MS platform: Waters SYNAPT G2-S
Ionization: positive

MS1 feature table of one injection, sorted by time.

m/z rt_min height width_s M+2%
170.1300 11.90 5.1e2 65 -
133.0637 11.90 4.6e2 134 -
252.1235 11.90 3.8e2 45 -
272.1711 11.98 9.2e2 45 -
111.0923 11.98 4.8e2 142 -
407.3359 11.98 4.0e2 53 -
206.1291 11.98 3.8e2 37 -
268.9776 11.98 3.5e2 89 -
214.1333 11.98 3.3e2 60 -
209.1656 12.04 1.2e3 162 -
613.1841 12.04 7.6e2 28 -
325.2108 12.04 5.4e2 179 -
309.1803 12.04 4.6e2 32 -
208.1341 12.04 4.2e2 57 -
338.1441 12.10 8.4e2 37 -
359.1240 12.10 8.3e2 117 -
184.0915 12.10 5.5e2 82 -
206.1392 12.10 5.0e2 40 -
568.1797 12.10 4.4e2 20 -
752.2357 12.10 4.2e2 35 -
351.0987 12.10 4.1e2 40 -
196.8817 12.10 3.9e2 33 -
254.1399 12.10 3.7e2 24 -
504.2796 12.10 3.6e2 15 -
281.1858 12.10 3.6e2 40 -
279.1567 12.10 3.6e2 37 -
232.1395 12.18 1.1e3 17 -
359.1209 12.18 8.0e2 97 -
280.1903 12.18 6.7e2 118 -
246.1841 12.18 5.8e2 35 -
209.2011 12.18 4.6e2 110 -
146.9806 12.18 4.6e2 49 -
261.1200 12.24 1.5e3 21 -
305.1084 12.24 9.8e2 21 -
182.0829 12.24 4.7e2 28 -
151.0962 12.24 4.5e2 45 -
209.1734 12.32 1.3e3 98 -
235.9127 12.32 5.2e2 85 -
480.7750 12.32 5.2e2 28 -
238.1789 12.32 4.2e2 53 -
134.1178 12.38 1.6e3 289 -
303.1754 12.38 6.1e2 32 -
445.2610 12.38 5.4e2 114 -
503.1079 12.38 4.6e2 122 -
165.0891 12.38 3.6e2 37 -
536.1588 12.46 8.3e2 69 -
283.0120 12.46 6.3e2 93 -
801.2404 12.46 6.1e2 190 -
223.0454 12.46 5.5e2 69 -
243.1335 12.46 5.3e2 25 -
219.1875 12.46 5.0e2 130 -
764.2140 12.46 4.8e2 121 -
125.0600 12.46 4.8e2 125 -
838.2320 12.46 4.2e2 52 -
328.2080 12.46 4.2e2 48 -
446.1291 12.46 3.9e2 53 -
166.0861 12.46 3.7e2 57 -
154.1227 12.46 3.3e2 28 -
230.1858 12.52 1.1e3 24 -
309.1812 12.52 8.6e2 15 -
195.1541 12.52 6.3e2 35 -
266.1583 12.52 5.7e2 40 -
216.9264 12.52 5.4e2 40 -
307.2002 12.52 5.3e2 60 -
170.1178 12.52 5.1e2 158 -
180.1023 12.52 5.1e2 57 -
506.2773 12.52 4.7e2 32 -
224.1650 12.52 4.1e2 60 -
251.0433 12.57 6.8e2 150 -
236.1474 12.57 6.5e2 48 -
168.0478 12.57 6.0e2 57 -
515.5355 12.57 5.1e2 242 -
167.1178 12.57 4.5e2 28 -
176.1278 12.57 3.8e2 25 -
601.3308 12.65 1.7e3 40 -
144.9823 12.65 8.0e2 244 -
221.0830 12.65 6.4e2 215 -
135.0807 12.65 4.5e2 28 -
175.1330 12.65 4.4e2 80 -
185.0989 12.65 4.4e2 28 -
285.0011 12.65 4.2e2 69 -
209.9146 12.65 3.5e2 45 -
369.2227 12.65 3.5e2 32 -
253.1907 12.65 3.4e2 24 -
224.1311 12.71 8.0e2 35 -
357.0650 12.71 6.8e2 37 -
326.9650 12.71 6.5e2 64 -
196.8793 12.71 6.1e2 82 -
248.1482 12.71 3.1e2 20 -
258.2785 12.79 1.4e3 235 -
537.1631 12.79 6.4e2 244 -
371.2260 12.79 6.3e2 109 -
182.9878 12.79 5.3e2 100 -
105.0340 12.79 4.2e2 28 -
206.1370 12.79 4.0e2 20 -
191.0195 12.79 3.1e2 32 -
201.1261 12.79 2.9e2 41 -
146.9813 12.85 1.2e3 25 -
388.0995 12.85 1.1e3 15 -
166.0626 12.85 8.5e2 15 -
